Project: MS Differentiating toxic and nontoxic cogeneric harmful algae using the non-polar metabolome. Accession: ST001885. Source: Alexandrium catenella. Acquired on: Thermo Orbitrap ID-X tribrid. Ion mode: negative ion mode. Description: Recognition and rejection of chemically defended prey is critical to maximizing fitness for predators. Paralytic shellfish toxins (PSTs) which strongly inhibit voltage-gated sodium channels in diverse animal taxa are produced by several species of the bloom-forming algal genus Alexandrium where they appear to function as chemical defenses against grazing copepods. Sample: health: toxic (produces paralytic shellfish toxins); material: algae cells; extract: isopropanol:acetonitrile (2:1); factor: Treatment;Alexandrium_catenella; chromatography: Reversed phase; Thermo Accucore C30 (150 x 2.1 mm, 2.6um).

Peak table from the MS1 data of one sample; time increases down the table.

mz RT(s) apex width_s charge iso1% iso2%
573.419 206 1.2e5 2 - - -
702.471 206 1.1e5 6 - - -
621.437 206 9.5e4 3 - - -
982.663 206 9.4e4 3 - - -
813.516 206 4.3e5 5 1 50 -
507.479 206 2.8e5 3 1 35 -
792.527 206 2.4e5 3 - - -
822.537 206 1.8e5 4 1 49 -
769.562 206 1.6e5 4 - - -
760.514 206 1.6e5 8 1 51 -
875.564 206 1.5e5 4 - - -
1079.287 206 1.3e5 4 - - -
878.600 206 1.2e5 3 - - -
819.538 207 1.5e5 3 1 61 -
868.594 207 1.0e5 3 - - -
1194.722 207 9.2e4 6 - - -
1161.892 208 5.5e5 3 1 65 -
821.554 208 3.6e5 5 1 44 -
834.474 208 3.6e5 7 - - -
1385.002 208 1.1e5 2 - - -
835.569 209 3.9e5 7 1 76 -
793.509 209 2.2e5 6 - - -
1614.027 209 1.7e5 6 1 95 -
813.481 209 4.1e5 5 1 64 -
173.435 209 3.1e5 6 - - -
759.491 209 2.8e5 5 - - -
771.546 209 2.5e5 5 - - -
889.616 209 1.2e5 3 - - -
760.482 209 1.2e5 5 - - -
854.564 209 1.0e5 4 - - -
1537.050 210 2.8e5 5 1 76 -
763.467 210 1.8e5 7 - - -
835.477 210 1.2e5 6 - - -
772.559 210 1.1e5 5 - - -
1445.059 210 1.0e5 3 1 124 -
748.514 210 4.8e5 6 1 56 -
869.516 210 3.8e5 4 1 31 -
1732.037 210 2.9e5 4 1 93 35
966.668 210 2.8e5 4 1 65 -
724.573 210 2.6e5 4 - - -
1553.956 210 2.0e5 6 1 96 -
730.475 210 1.9e5 3 - - -
809.490 210 1.8e5 5 - - -
590.445 210 1.4e5 6 - - -
753.980 210 1.1e5 5 - - -
1145.682 211 3.5e5 4 1 54 -
1513.997 211 3.2e5 3 1 92 52
796.516 211 2.9e5 4 1 51 -
933.502 211 2.6e5 7 1 52 -
877.579 211 2.3e5 8 1 69 -
1504.003 211 2.2e5 6 1 86 63
1720.989 211 2.0e5 3 1 78 -
225.008 211 1.8e5 4 - - -
600.466 211 1.2e5 6 - - -
1595.090 211 1.4e5 2 - - -
1191.772 211 1.2e5 4 - - -
1027.566 212 5.5e5 3 1 83 32
819.527 212 3.9e5 4 1 48 -
717.495 212 3.9e5 8 1 49 -
1366.976 212 3.5e5 3 1 70 45
173.436 212 2.8e5 8 - - -
1237.778 212 2.5e5 3 1 87 -
197.808 212 1.8e5 3 - - -
851.564 212 1.7e5 4 1 68 -
231.932 212 1.3e5 12 - - -
739.500 212 1.3e5 4 - - -
1557.991 212 1.2e5 2 1 97 102
536.433 212 1.0e5 3 - - -
1016.533 212 9.5e4 5 - - -
743.511 213 4.4e5 12 1 62 -
891.530 213 3.8e5 6 1 57 -
1842.134 213 2.2e5 3 1 84 67
666.495 213 2.2e5 5 1 40 -
774.529 213 1.8e5 3 - - -
549.433 213 1.1e5 4 - - -
483.009 213 1.1e5 4 - - -
1625.101 213 2.4e5 3 - - -
737.405 213 2.3e5 4 - - -
751.473 213 2.2e5 2 - - -
1627.107 213 1.4e5 3 - - -
874.536 214 4.0e5 7 - - -
1189.636 214 1.8e5 4 1 63 46
387.026 214 1.2e5 17 - - -
869.542 214 3.4e5 4 1 62 21
1981.265 214 2.0e5 4 1 116 68
467.423 214 1.9e5 4 1 24 -
933.538 214 1.6e5 8 1 67 -
793.494 214 1.5e5 3 - - -
1075.640 214 1.4e5 3 1 52 -
1010.658 214 1.4e5 4 1 63 -
625.422 214 1.4e5 2 - - -
1058.598 214 1.2e5 3 1 55 -
814.502 214 1.2e5 3 - - -
740.487 214 1.1e5 4 - - -
1651.119 214 9.1e4 3 - - -
972.604 215 2.2e5 5 1 68 26
701.500 215 2.0e5 9 - - -
894.588 215 2.0e5 3 1 41 25
1764.235 215 1.7e5 3 1 118 64
579.416 215 1.1e5 2 - - -
650.500 215 9.9e4 3 - - -
337.029 215 9.1e4 16 - - -
1634.192 215 3.1e5 4 1 89 58
875.539 215 2.3e5 6 1 22 -
1851.224 215 1.2e5 4 1 122 63
313.079 215 1.1e5 4 - - -
842.561 216 2.6e5 4 1 50 -
766.524 216 2.5e5 5 1 55 -
1504.151 216 1.6e5 3 1 101 -
764.545 216 1.2e5 4 1 46 -
1742.142 216 1.2e5 3 - - -
970.611 216 9.5e4 4 - - -
817.514 217 2.9e5 5 - - -
930.632 217 1.7e5 4 1 54 -
1611.095 217 1.3e5 3 1 89 79
905.544 218 1.4e5 6 1 55 -
999.498 218 5.2e5 4 1 69 23
837.498 218 4.4e5 4 1 57 -
949.534 218 1.9e5 4 1 66 -
1526.135 218 1.2e5 3 1 78 -
728.519 218 9.4e4 14 - - -
158.975 219 4.7e5 3 - - -
804.584 219 2.6e5 4 1 65 -
949.506 219 2.2e5 5 1 66 -
806.542 219 2.0e5 6 1 54 -
818.506 219 1.4e5 4 1 47 -
759.482 219 1.1e5 6 1 61 -
1633.080 219 1.0e5 3 1 99 -
910.536 219 4.4e5 4 1 48 -
786.530 219 2.9e5 5 1 45 33
777.488 219 2.3e5 3 - - -
778.493 219 2.0e5 6 1 52 -
665.519 219 1.3e5 6 - - -
883.489 219 1.2e5 4 1 66 -
810.519 219 1.1e5 4 - - -
696.542 220 3.2e5 4 1 39 -
833.554 220 2.9e5 6 1 62 -
660.461 220 2.7e5 6 1 33 -
826.533 220 2.7e5 4 1 48 -
662.500 220 2.5e5 5 1 49 -
433.263 220 1.4e5 3 - - -
1051.490 220 1.3e5 3 1 54 -
813.548 220 1.3e5 4 - - -
764.530 220 1.2e5 4 1 73 -
730.488 220 1.1e5 3 - - -
732.503 220 9.7e4 6 - - -
895.558 220 8.9e4 3 - - -
835.569 220 5.5e5 4 1 52 17
702.472 220 2.3e5 5 1 39 -
823.478 220 1.9e5 6 1 70 -
776.478 220 1.4e5 3 - - -
1327.689 220 1.2e5 4 1 57 -
401.005 220 1.1e5 8 - - -
915.596 220 9.5e4 3 - - -
907.535 220 9.3e4 6 1 84 -
663.495 220 9.3e4 7 - - -
469.030 220 9.0e4 14 - - -
463.003 220 8.6e4 4 - - -
723.465 221 2.6e5 4 1 53 -
777.489 221 2.5e5 3 - - -
683.485 221 9.8e4 8 - - -
226.995 221 9.4e4 6 - - -
709.501 221 5.6e5 6 1 43 11
1045.576 221 3.0e5 4 1 58 -
958.611 221 2.7e5 6 1 56 26
664.516 221 2.3e5 7 - - -
727.516 221 2.0e5 13 - - -
455.422 221 1.7e5 3 - - -
795.527 221 1.5e5 3 - - -
341.004 221 1.5e5 14 - - -
373.010 221 1.3e5 11 - - -
993.596 221 9.6e4 6 1 63 -
519.027 221 9.4e4 17 - - -
433.012 221 8.9e4 14 - - -
299.099 222 3.5e5 10 - - -
770.498 222 2.6e5 3 1 39 -
811.498 222 2.5e5 5 1 62 -
293.176 222 2.2e5 9 - - -
1093.302 222 1.9e5 3 - - -
897.589 222 1.8e5 4 - - -
898.592 222 1.7e5 3 - - -
847.569 222 1.5e5 6 1 56 -
913.498 222 1.3e5 4 - - -
806.498 222 1.1e5 4 - - -
562.447 222 2.1e5 4 1 36 -
794.543 222 1.9e5 3 1 52 -
345.104 222 1.9e5 11 - - -
159.975 222 1.8e5 6 - - -
693.429 222 1.6e5 4 - - -
437.023 222 1.4e5 11 - - -
708.542 222 1.2e5 2 - - -
823.569 222 1.2e5 4 - - -
887.601 222 1.1e5 5 - - -
716.487 222 1.0e5 5 - - -
262.995 222 1.0e5 11 - - -
204.989 222 9.7e4 17 - - -
986.576 222 9.5e4 4 - - -
419.032 222 9.3e4 12 - - -
1009.589 222 8.9e4 11 - - -
341.145 222 8.9e4 13 - - -
1361.918 222 8.6e4 3 - - -
479.091 222 8.6e4 10 - - -
746.469 223 3.1e5 3 - - -
806.562 223 2.6e5 6 - - -
815.453 223 2.1e5 3 1 41 -
821.483 223 2.0e5 6 1 46 -
863.600 223 1.2e5 4 1 51 -
259.002 223 1.2e5 10 - - -
814.494 223 1.1e5 2 - - -
626.482 223 1.1e5 5 - - -
608.246 223 9.5e4 3 - - -
616.461 223 9.3e4 5 - - -
525.465 223 9.3e4 4 - - -
746.506 224 5.5e5 4 1 42 18
582.473 224 2.7e5 7 1 48 -
842.579 224 2.0e5 6 - - -
1239.652 224 1.9e5 4 1 75 -
1013.514 224 1.8e5 6 1 82 32
902.637 224 1.5e5 9 1 73 -
405.017 224 1.2e5 14 - - -
861.499 224 1.2e5 4 - - -
308.998 224 1.2e5 14 - - -
695.525 224 1.0e5 4 - - -
933.539 224 1.0e5 11 - - -
696.451 224 9.3e4 2 - - -
565.360 224 8.6e4 3 - - -
715.498 224 1.8e5 4 1 54 -
877.580 224 1.3e5 4 1 57 -
391.001 224 1.2e5 17 - - -
323.013 224 1.1e5 17 - - -
991.604 224 9.6e4 3 - - -
533.043 224 9.2e4 16 - - -
815.532 225 2.5e5 5 1 53 -
1027.566 225 1.8e5 4 1 50 -
903.596 225 1.6e5 4 1 51 -
809.498 225 1.1e5 3 1 69 -
1005.611 225 1.0e5 3 1 52 -
220.984 225 9.4e4 12 - - -
1009.611 225 2.7e5 4 1 75 25
887.514 225 2.2e5 4 1 46 -
1035.496 225 2.0e5 3 1 54 -
843.582 225 1.1e5 5 - - -
906.632 225 9.8e4 4 - - -
1303.999 226 5.6e5 3 1 72 40
1071.633 226 4.8e5 4 1 59 22
714.491 226 3.7e5 2 1 28 26
635.453 226 3.7e5 3 1 36 -
1043.561 226 3.3e5 5 1 81 -
970.509 226 2.3e5 4 1 31 -
949.567 226 2.0e5 3 1 48 -
933.504 226 1.3e5 3 1 55 -
670.482 226 1.3e5 3 - - -
231.932 226 1.2e5 8 - - -
173.436 226 1.2e5 4 - - -
797.426 226 1.2e5 2 - - -
1027.583 226 5.6e5 3 1 56 17
1566.094 226 3.6e5 3 1 87 46
765.516 226 3.3e5 4 1 48 -
794.488 226 2.9e5 2 1 45 -
748.498 226 2.0e5 4 1 50 -
699.470 226 1.0e5 11 - - -
634.505 226 1.0e5 4 - - -
606.474 226 9.5e4 2 - - -
630.474 227 5.4e5 4 1 53 -
609.521 227 2.4e5 9 1 33 -
1031.635 227 2.0e5 3 1 55 -
830.535 227 1.8e5 4 1 64 -
732.482 227 1.6e5 6 1 65 -
698.461 227 1.4e5 2 - - -
911.482 227 1.2e5 3 1 74 -
916.533 227 9.7e4 6 - - -
905.544 227 9.6e4 6 - - -
906.547 227 9.4e4 5 - - -
501.036 227 8.8e4 12 - - -
1097.649 227 3.4e5 4 1 60 16
756.563 227 9.1e4 3 - - -
1759.193 228 4.3e5 3 1 109 81
1451.093 228 3.9e5 4 1 99 52
667.469 228 9.9e4 2 - - -
915.528 229 1.4e5 5 - - -
999.498 229 2.2e5 4 1 74 -
837.652 230 1.3e5 6 - - -
851.623 230 1.3e5 6 - - -
1713.183 230 1.2e5 8 - - -
888.552 230 9.2e4 4 - - -
914.589 230 1.5e5 9 - - -
1608.175 230 8.9e4 6 1 52 -
784.574 231 2.6e5 6 - - -
784.565 231 1.7e5 7 - - -
538.449 231 1.2e5 12 1 45 -
1712.180 231 1.6e5 7 - - -
1519.088 231 1.5e5 4 1 106 51
846.529 232 5.1e5 4 1 44 16
716.487 232 1.6e5 5 1 43 -
1544.161 232 2.5e5 4 1 69 33
784.555 232 1.6e5 7 - - -
785.564 232 1.3e5 4 1 66 -
776.517 232 1.2e5 3 - - -
746.542 232 1.1e5 4 - - -
1714.187 232 1.0e5 7 - - -
793.559 233 3.7e5 11 1 54 16
1545.097 233 2.0e5 6 1 126 55
808.559 233 1.8e5 6 - - -
785.577 233 1.5e5 6 - - -
591.416 233 9.9e4 3 - - -
731.505 233 8.8e4 6 - - -
1670.208 234 1.4e5 3 1 119 93
1772.225 234 9.4e4 3 1 165 89
983.503 235 5.2e5 4 1 64 16
639.495 235 4.4e5 4 1 46 -
1543.084 235 3.3e5 3 1 86 -
631.334 235 2.6e5 5 1 32 -
637.516 235 1.4e5 5 1 45 -
926.620 235 1.0e5 4 1 85 -
586.329 235 9.7e4 3 - - -
772.558 235 4.8e5 4 1 41 13
664.440 235 1.8e5 3 1 38 -
809.562 235 9.2e4 5 - - -
770.579 236 2.4e5 4 1 52 -
817.514 236 1.8e5 5 1 41 -
795.527 236 4.4e5 5 1 47 11
746.497 236 3.8e5 5 1 29 -
793.514 236 3.6e5 4 1 38 60
669.450 236 2.8e5 9 - - -
1615.128 236 2.1e5 3 1 89 43
796.522 236 1.9e5 4 1 26 -
1092.567 236 1.3e5 5 1 77 -
173.435 236 1.2e5 7 - - -
862.626 236 1.0e5 3 1 49 -
632.489 236 9.2e4 5 - - -
765.488 237 4.0e5 6 1 40 -
788.545 237 3.6e5 4 1 37 -
1560.026 237 2.6e5 3 1 88 35
929.525 237 1.8e5 4 1 55 -
756.563 237 1.7e5 4 1 51 -
714.491 237 1.3e5 4 - - -
1074.593 237 1.1e5 3 - - -
710.430 237 1.0e5 3 - - -
469.402 237 9.9e4 4 - - -
999.582 237 9.0e4 3 - - -
883.519 237 5.5e5 4 1 56 22
915.457 237 1.6e5 4 1 66 -
1780.145 237 1.4e5 4 1 159 93
1665.999 237 1.1e5 3 1 98 77
687.472 238 5.1e5 5 1 50 34
1123.664 238 4.5e5 5 1 64 22
1632.071 238 3.3e5 3 1 115 47
644.489 238 2.0e5 4 1 45 -
851.508 238 1.9e5 4 1 53 38
1077.599 238 1.5e5 5 1 66 -
231.932 238 1.5e5 6 - - -
671.510 238 1.1e5 6 1 48 -
996.657 239 2.3e5 5 1 66 24
1592.076 239 1.2e5 3 1 88 -
798.538 239 1.1e5 4 1 55 -
665.511 239 1.0e5 6 - - -
951.507 239 9.7e4 4 - - -
933.575 239 3.1e5 5 1 55 22
697.526 239 1.4e5 6 1 51 -
1107.318 239 9.8e4 5 - - -
786.529 239 9.4e4 6 - - -
772.514 239 9.2e4 5 - - -
1239.972 240 2.6e5 3 1 85 50
159.975 240 2.6e5 6 - - -
981.487 240 1.6e5 4 1 59 -
964.606 240 1.6e5 5 - - -
769.547 240 1.5e5 4 1 45 -
864.546 240 1.3e5 4 1 56 -
691.490 240 1.3e5 3 - - -
670.453 240 1.2e5 11 - - -
241.011 240 9.7e4 30 - - -
623.536 240 4.3e5 5 1 35 -
883.848 240 3.9e5 4 1 71 37
486.428 240 3.3e5 4 1 34 -
889.530 240 2.9e5 5 1 55 -
1409.959 240 2.7e5 4 1 129 58
811.514 240 2.1e5 4 1 69 31
712.492 240 1.6e5 4 1 53 -
829.547 240 1.3e5 4 - - -
935.520 240 9.7e4 4 1 52 -
581.420 240 9.4e4 5 - - -
401.005 240 8.6e4 28 - - -
1035.627 241 1.9e5 4 1 56 -
649.449 241 1.3e5 5 - - -
194.989 241 9.6e4 11 - - -
537.426 241 5.1e5 4 1 35 -
911.482 241 1.7e5 4 1 70 -
792.285 241 8.6e4 3 - - -
917.544 242 4.2e5 4 1 62 19
912.582 242 2.5e5 5 1 58 -
839.514 242 1.1e5 2 - - -
850.569 242 1.6e5 4 1 51 -
949.570 242 1.2e5 5 1 83 -
465.018 242 9.8e4 6 - - -
319.002 242 9.8e4 3 - - -
889.577 243 1.5e5 4 1 79 -
896.626 243 1.3e5 4 1 40 -
1173.762 243 9.8e4 4 1 57 -
875.562 243 9.7e4 3 - - -
931.583 243 9.4e4 4 1 51 -
